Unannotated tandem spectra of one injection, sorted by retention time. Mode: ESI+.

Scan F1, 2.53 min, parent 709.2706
232.983[6]
324.904[11]
427.013[100]
445.018[16]
445.043[6]
709.270[89]

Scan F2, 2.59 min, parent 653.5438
147.118[5]
184.072[8]
185.078[3]
239.048[8]
337.027[49]
369.173[3]
393.086[30]
413.053[4]
469.114[23]
525.180[67]
581.244[100]
593.266[9]
636.294[4]
637.306[37]
637.330[17]
653.548[16]

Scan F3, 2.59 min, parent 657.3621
337.025[8]
393.085[8]
525.180[22]
527.183[4]
528.191[8]
581.241[44]
582.247[10]
583.245[12]
584.249[35]
637.305[35]
638.306[18]
639.320[9]
640.315[100]

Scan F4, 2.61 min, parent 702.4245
184.073[5]
519.364[6]
642.311[4]
643.356[6]
660.290[16]
661.294[100]
702.429[10]

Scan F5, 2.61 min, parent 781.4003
369.184[5]
652.247[3]
660.289[4]
708.307[11]
764.369[100]
781.398[28]

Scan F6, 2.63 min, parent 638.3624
337.024[9]
338.027[5]
393.086[7]
394.090[6]
469.118[3]
470.121[5]
525.180[11]
526.185[30]
581.243[18]
582.247[100]

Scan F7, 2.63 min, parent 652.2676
147.116[5]
240.048[5]
295.110[4]
337.024[36]
338.023[24]
393.082[20]
394.094[28]
469.140[12]
470.119[17]
525.186[33]
526.182[71]
526.209[4]
581.240[20]
581.263[12]
582.249[100]
635.298[3]
638.297[9]

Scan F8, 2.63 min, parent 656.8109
337.026[4]
393.091[4]
525.180[8]
526.182[4]
527.186[10]
581.245[22]
582.252[9]
583.251[31]
637.307[62]
638.307[3]
639.310[100]
640.315[3]
654.329[8]
656.815[10]

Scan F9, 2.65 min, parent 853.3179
217.018[30]
659.289[62]
853.310[100]

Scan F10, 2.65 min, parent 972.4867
581.242[15]
637.306[100]
654.334[24]
972.483[19]

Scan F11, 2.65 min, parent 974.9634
581.245[16]
637.305[100]
638.306[6]
654.329[9]
659.288[56]
974.951[71]

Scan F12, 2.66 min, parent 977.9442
659.286[90]
659.788[5]
660.292[38]
977.941[100]

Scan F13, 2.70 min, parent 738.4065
102.093[21]
102.131[5]
393.087[3]
469.114[5]
525.189[6]
555.401[4]
581.243[41]
637.305[100]
659.291[8]

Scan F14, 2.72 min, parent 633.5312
59.064[13]
59.074[4]
195.037[8]
241.070[4]
299.140[13]
335.193[7]
337.204[5]
353.197[12]
355.217[20]
425.231[4]
439.309[5]
573.149[5]
573.274[5]
615.444[20]
616.180[4]
616.512[8]
631.497[5]
633.522[100]

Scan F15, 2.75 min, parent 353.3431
111.116[5]
116.970[7]
123.119[9]
137.132[5]
146.873[24]
148.891[19]
163.151[4]
190.919[5]
195.036[27]
232.984[100]
247.240[5]
250.986[4]
250.996[9]
269.164[6]
293.007[74]
294.234[6]
311.047[6]
353.339[30]

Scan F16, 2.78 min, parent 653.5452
59.064[19]
163.110[4]
184.074[29]
203.136[3]
203.144[7]
219.174[100]
477.375[6]
524.266[3]
524.274[20]
580.346[11]
617.345[5]
653.543[73]

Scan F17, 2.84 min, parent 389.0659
116.969[38]
134.978[4]
195.036[100]
371.055[17]
389.063[6]

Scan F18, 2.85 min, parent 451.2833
59.064[51]
116.965[5]
116.974[14]
195.030[48]
322.054[39]
378.092[8]
390.974[100]
434.174[18]
451.283[28]

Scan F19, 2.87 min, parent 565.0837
116.969[3]
195.036[28]
310.998[6]
329.007[16]
371.055[100]
565.085[7]

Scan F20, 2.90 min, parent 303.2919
81.072[7]
85.105[14]
201.973[84]
247.063[12]
285.242[50]
286.210[100]

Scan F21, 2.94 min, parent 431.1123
116.969[16]
195.036[59]
237.083[100]
389.081[7]
412.846[5]
431.117[13]

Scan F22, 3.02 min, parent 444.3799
59.064[70]
444.379[100]

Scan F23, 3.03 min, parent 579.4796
59.065[19]
71.092[5]
81.070[10]
227.222[4]
377.381[11]
385.214[6]
385.344[6]
391.354[17]
535.224[20]
543.477[87]
561.490[100]

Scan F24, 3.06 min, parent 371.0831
88.937[3]
116.968[71]
134.979[9]
152.989[4]
184.860[11]
195.036[100]
268.947[21]
295.000[3]
310.992[4]
311.009[4]
329.008[30]
353.048[12]

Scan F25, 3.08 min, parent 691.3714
455.322[52]
515.338[16]
543.331[5]
551.343[27]
571.330[58]
631.345[73]
631.388[25]
649.373[6]
691.365[100]

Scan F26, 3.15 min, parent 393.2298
69.075[5]
113.131[8]
115.075[12]
116.967[4]
149.024[100]
167.039[20]
195.034[10]
199.021[5]
201.044[7]
217.015[7]
310.149[8]
310.989[4]
352.308[20]
376.258[19]
393.227[20]

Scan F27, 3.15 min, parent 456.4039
456.274[39]
456.286[13]
456.343[4]
456.406[100]
456.428[22]

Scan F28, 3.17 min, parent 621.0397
232.984[15]
250.987[3]
324.909[21]
342.920[5]
427.012[80]
445.023[6]
603.026[76]
621.039[100]

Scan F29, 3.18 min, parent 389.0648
116.969[39]
134.979[5]
195.036[100]
371.055[19]
389.069[5]

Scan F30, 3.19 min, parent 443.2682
308.252[5]
309.210[100]
323.225[13]
327.218[10]
383.247[15]
443.270[82]

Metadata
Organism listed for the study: Homo sapiens/Rattus norvegicus
Method: QTOF positive mode
Data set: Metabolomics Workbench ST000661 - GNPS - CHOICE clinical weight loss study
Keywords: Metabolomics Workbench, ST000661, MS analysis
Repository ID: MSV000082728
